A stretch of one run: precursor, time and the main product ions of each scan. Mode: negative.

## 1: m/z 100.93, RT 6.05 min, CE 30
| m/z | rel. int. |
|---|---|
| 60.54 | 9 |
| 79.90 | 9 |
| 92.06 | 9 |
| 100.90 | 14 |
| 100.93 | 15 |
| 100.93 | 100 |
| 101.28 | 10 |

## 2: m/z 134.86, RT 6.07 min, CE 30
| m/z | rel. int. |
|---|---|
| 55.87 | 3 |
| 78.61 | 4 |
| 80.16 | 3 |
| 80.81 | 3 |
| 83.62 | 3 |
| 93.68 | 3 |
| 99.03 | 3 |
| 103.91 | 3 |
| 105.02 | 3 |
| 124.01 | 3 |
| 134.86 | 100 |
| 134.89 | 4 |

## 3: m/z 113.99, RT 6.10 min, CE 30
| m/z | rel. int. |
|---|---|
| 52.37 | 83 |
| 58.85 | 95 |
| 79.30 | 89 |
| 96.35 | 100 |

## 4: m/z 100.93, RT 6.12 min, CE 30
| m/z | rel. int. |
|---|---|
| 66.78 | 23 |
| 67.67 | 21 |
| 77.04 | 22 |
| 86.59 | 22 |
| 87.17 | 23 |
| 100.93 | 100 |

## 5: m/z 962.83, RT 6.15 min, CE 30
| m/z | rel. int. |
|---|---|
| 66.84 | 6 |
| 112.98 | 100 |
| 146.46 | 7 |
| 173.29 | 7 |
| 180.97 | 19 |
| 248.96 | 41 |
| 282.82 | 7 |
| 316.15 | 6 |
| 316.95 | 21 |
| 384.94 | 12 |
| 452.92 | 16 |
| 510.60 | 6 |
| 520.91 | 14 |
| 588.90 | 12 |
| 814.18 | 7 |

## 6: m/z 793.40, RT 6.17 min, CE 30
| m/z | rel. int. |
|---|---|
| 63.06 | 2 |
| 100.41 | 2 |
| 108.10 | 2 |
| 112.98 | 100 |
| 180.97 | 18 |
| 182.04 | 4 |
| 204.69 | 2 |
| 248.96 | 49 |
| 287.69 | 2 |
| 316.95 | 41 |
| 318.02 | 3 |
| 384.94 | 19 |
| 386.01 | 3 |
| 401.70 | 3 |
| 419.18 | 3 |
| 452.92 | 7 |
| 520.91 | 3 |

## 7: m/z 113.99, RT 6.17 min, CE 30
| m/z | rel. int. |
|---|---|
| 56.60 | 24 |
| 68.50 | 23 |
| 79.52 | 24 |
| 100.34 | 27 |
| 101.41 | 26 |
| 114.06 | 100 |

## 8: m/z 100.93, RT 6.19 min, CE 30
| m/z | rel. int. |
|---|---|
| 50.38 | 14 |
| 52.38 | 13 |
| 64.26 | 14 |
| 66.12 | 13 |
| 66.39 | 14 |
| 100.91 | 16 |
| 100.93 | 27 |
| 100.93 | 100 |

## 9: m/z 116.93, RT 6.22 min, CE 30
| m/z | rel. int. |
|---|---|
| 50.51 | 5 |
| 52.51 | 5 |
| 61.46 | 4 |
| 67.63 | 6 |
| 71.68 | 5 |
| 72.03 | 5 |
| 87.38 | 5 |
| 88.12 | 5 |
| 99.93 | 24 |
| 103.68 | 5 |
| 108.81 | 5 |
| 116.93 | 100 |
| 116.99 | 6 |

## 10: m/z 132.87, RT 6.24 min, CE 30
| m/z | rel. int. |
|---|---|
| 50.26 | 4 |
| 50.93 | 3 |
| 51.06 | 4 |
| 51.61 | 4 |
| 53.15 | 4 |
| 58.00 | 3 |
| 58.05 | 3 |
| 63.93 | 4 |
| 64.01 | 4 |
| 64.59 | 4 |
| 65.17 | 5 |
| 69.90 | 4 |
| 71.92 | 3 |
| 72.89 | 3 |
| 74.03 | 3 |
| 74.04 | 4 |
| 87.68 | 4 |
| 89.18 | 4 |
| 93.71 | 4 |
| 95.15 | 4 |
| 96.84 | 4 |
| 99.23 | 4 |
| 103.83 | 4 |
| 104.75 | 4 |
| 104.94 | 3 |
| 110.78 | 4 |
| 114.91 | 4 |
| 117.04 | 4 |
| 118.94 | 4 |
| 123.89 | 4 |
| 125.55 | 4 |
| 126.77 | 4 |
| 128.16 | 4 |
| 129.84 | 3 |
| 132.87 | 100 |
| 133.04 | 4 |

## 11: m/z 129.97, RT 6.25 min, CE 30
| m/z | rel. int. |
|---|---|
| 61.99 | 100 |
| 99.93 | 21 |
| 111.82 | 18 |
| 130.04 | 23 |

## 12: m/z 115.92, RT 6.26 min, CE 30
| m/z | rel. int. |
|---|---|
| 57.97 | 31 |
| 72.64 | 31 |
| 89.01 | 55 |
| 99.93 | 100 |
| 110.95 | 42 |
| 112.04 | 32 |
| 116.02 | 81 |

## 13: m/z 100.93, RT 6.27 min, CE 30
| m/z | rel. int. |
|---|---|
| 66.71 | 6 |
| 68.74 | 6 |
| 100.93 | 100 |

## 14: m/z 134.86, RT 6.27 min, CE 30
| m/z | rel. int. |
|---|---|
| 103.87 | 4 |
| 108.02 | 3 |
| 134.86 | 100 |
| 134.89 | 6 |

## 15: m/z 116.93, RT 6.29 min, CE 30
| m/z | rel. int. |
|---|---|
| 56.77 | 2 |
| 75.44 | 2 |
| 85.07 | 2 |
| 99.93 | 27 |
| 116.93 | 100 |

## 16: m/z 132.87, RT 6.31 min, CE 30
| m/z | rel. int. |
|---|---|
| 51.08 | 3 |
| 55.45 | 3 |
| 61.49 | 4 |
| 91.38 | 4 |
| 99.03 | 4 |
| 100.53 | 4 |
| 114.48 | 4 |
| 132.87 | 100 |

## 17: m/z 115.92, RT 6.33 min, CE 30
| m/z | rel. int. |
|---|---|
| 55.61 | 18 |
| 60.56 | 21 |
| 65.07 | 20 |
| 70.17 | 21 |
| 75.62 | 20 |
| 82.82 | 22 |
| 89.01 | 66 |
| 99.93 | 100 |
| 116.02 | 60 |

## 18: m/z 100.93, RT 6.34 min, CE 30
| m/z | rel. int. |
|---|---|
| 61.27 | 5 |
| 70.72 | 5 |
| 76.12 | 5 |
| 95.68 | 5 |
| 100.91 | 6 |
| 100.93 | 100 |

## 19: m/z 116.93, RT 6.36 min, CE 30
| m/z | rel. int. |
|---|---|
| 58.05 | 1 |
| 87.63 | 1 |
| 99.93 | 24 |
| 101.91 | 1 |
| 116.93 | 100 |

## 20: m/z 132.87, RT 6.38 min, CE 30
| m/z | rel. int. |
|---|---|
| 50.82 | 4 |
| 51.28 | 4 |
| 53.92 | 4 |
| 54.88 | 4 |
| 61.34 | 4 |
| 70.40 | 4 |
| 87.80 | 4 |
| 92.02 | 4 |
| 102.19 | 3 |
| 105.69 | 4 |
| 108.85 | 5 |
| 118.76 | 5 |
| 128.32 | 4 |
| 132.87 | 100 |

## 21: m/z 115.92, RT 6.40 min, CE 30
| m/z | rel. int. |
|---|---|
| 50.30 | 26 |
| 56.75 | 25 |
| 62.59 | 29 |
| 68.20 | 32 |
| 72.58 | 27 |
| 86.54 | 29 |
| 89.01 | 65 |
| 99.93 | 100 |
| 115.92 | 34 |
| 116.03 | 66 |

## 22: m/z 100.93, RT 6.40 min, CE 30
| m/z | rel. int. |
|---|---|
| 64.80 | 4 |
| 100.93 | 100 |
| 100.97 | 6 |

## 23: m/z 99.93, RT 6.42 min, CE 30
| m/z | rel. int. |
|---|---|
| 56.59 | 4 |
| 70.20 | 5 |
| 99.93 | 100 |

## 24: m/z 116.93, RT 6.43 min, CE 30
| m/z | rel. int. |
|---|---|
| 67.34 | 1 |
| 86.54 | 1 |
| 99.93 | 27 |
| 116.93 | 100 |

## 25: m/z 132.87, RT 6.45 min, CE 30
| m/z | rel. int. |
|---|---|
| 50.96 | 5 |
| 51.81 | 5 |
| 53.20 | 4 |
| 65.13 | 5 |
| 93.70 | 5 |
| 105.99 | 5 |
| 132.87 | 100 |

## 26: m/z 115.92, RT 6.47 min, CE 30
| m/z | rel. int. |
|---|---|
| 53.69 | 19 |
| 70.88 | 30 |
| 89.01 | 50 |
| 99.93 | 100 |
| 115.92 | 47 |
| 116.02 | 55 |

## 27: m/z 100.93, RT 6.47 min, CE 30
| m/z | rel. int. |
|---|---|
| 64.78 | 3 |
| 100.93 | 100 |

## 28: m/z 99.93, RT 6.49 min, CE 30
| m/z | rel. int. |
|---|---|
| 52.73 | 3 |
| 60.58 | 4 |
| 69.31 | 3 |
| 75.02 | 4 |
| 99.93 | 100 |

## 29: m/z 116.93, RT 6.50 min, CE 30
| m/z | rel. int. |
|---|---|
| 58.16 | 1 |
| 71.79 | 1 |
| 79.90 | 1 |
| 80.09 | 1 |
| 88.42 | 1 |
| 99.93 | 27 |
| 116.93 | 100 |

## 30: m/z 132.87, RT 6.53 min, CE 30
| m/z | rel. int. |
|---|---|
| 58.22 | 5 |
| 65.06 | 5 |
| 76.53 | 6 |
| 91.81 | 6 |
| 132.87 | 100 |

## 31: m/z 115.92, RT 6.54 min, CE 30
| m/z | rel. int. |
|---|---|
| 65.18 | 22 |
| 89.01 | 54 |
| 99.93 | 100 |
| 104.43 | 20 |
| 109.70 | 22 |
| 115.92 | 26 |
| 116.02 | 54 |

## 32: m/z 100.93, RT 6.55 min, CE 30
| m/z | rel. int. |
|---|---|
| 75.01 | 1 |
| 83.93 | 1 |
| 100.93 | 100 |

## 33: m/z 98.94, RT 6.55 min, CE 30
| m/z | rel. int. |
|---|---|
| 84.00 | 7 |
| 98.94 | 100 |

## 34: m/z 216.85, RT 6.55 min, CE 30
| m/z | rel. int. |
|---|---|
| 70.17 | 2 |
| 79.66 | 3 |
| 82.40 | 3 |
| 84.51 | 2 |
| 97.60 | 3 |
| 116.93 | 50 |
| 199.85 | 100 |
| 199.87 | 3 |
| 216.85 | 81 |
| 216.99 | 6 |

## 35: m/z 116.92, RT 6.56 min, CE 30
| m/z | rel. int. |
|---|---|
| 99.93 | 26 |
| 100.93 | 1 |
| 116.93 | 100 |

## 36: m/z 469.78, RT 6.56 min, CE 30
| m/z | rel. int. |
|---|---|
| 90.91 | 46 |
| 107.60 | 46 |
| 111.11 | 45 |
| 135.67 | 55 |
| 162.40 | 48 |
| 209.69 | 54 |
| 283.80 | 100 |
| 291.81 | 68 |

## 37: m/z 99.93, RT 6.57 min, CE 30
| m/z | rel. int. |
|---|---|
| 52.40 | 1 |
| 61.98 | 1 |
| 66.61 | 2 |
| 69.72 | 2 |
| 99.93 | 100 |

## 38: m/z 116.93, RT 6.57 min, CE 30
| m/z | rel. int. |
|---|---|
| 99.93 | 25 |
| 116.93 | 100 |

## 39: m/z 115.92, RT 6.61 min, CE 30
| m/z | rel. int. |
|---|---|
| 62.96 | 18 |
| 67.39 | 20 |
| 70.51 | 24 |
| 78.44 | 21 |
| 84.73 | 25 |
| 89.01 | 58 |
| 94.41 | 19 |
| 99.93 | 100 |
| 115.92 | 24 |
| 116.02 | 77 |

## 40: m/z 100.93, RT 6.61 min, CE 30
| m/z | rel. int. |
|---|---|
| 51.66 | 2 |
| 79.41 | 3 |
| 98.40 | 3 |
| 100.90 | 3 |
| 100.93 | 100 |

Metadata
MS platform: Thermo Q Exactive HF hybrid Orbitrap
Run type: pooled QC
Sample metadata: material: HEK cells; chromatography: HILIC; XBridge BEH Amide (100 x 2.1mm,2.5um)
Study: Photoaffinity ligand of Cystic Fibrosis corrector VX-445 identifies SCCPDH as an off-target
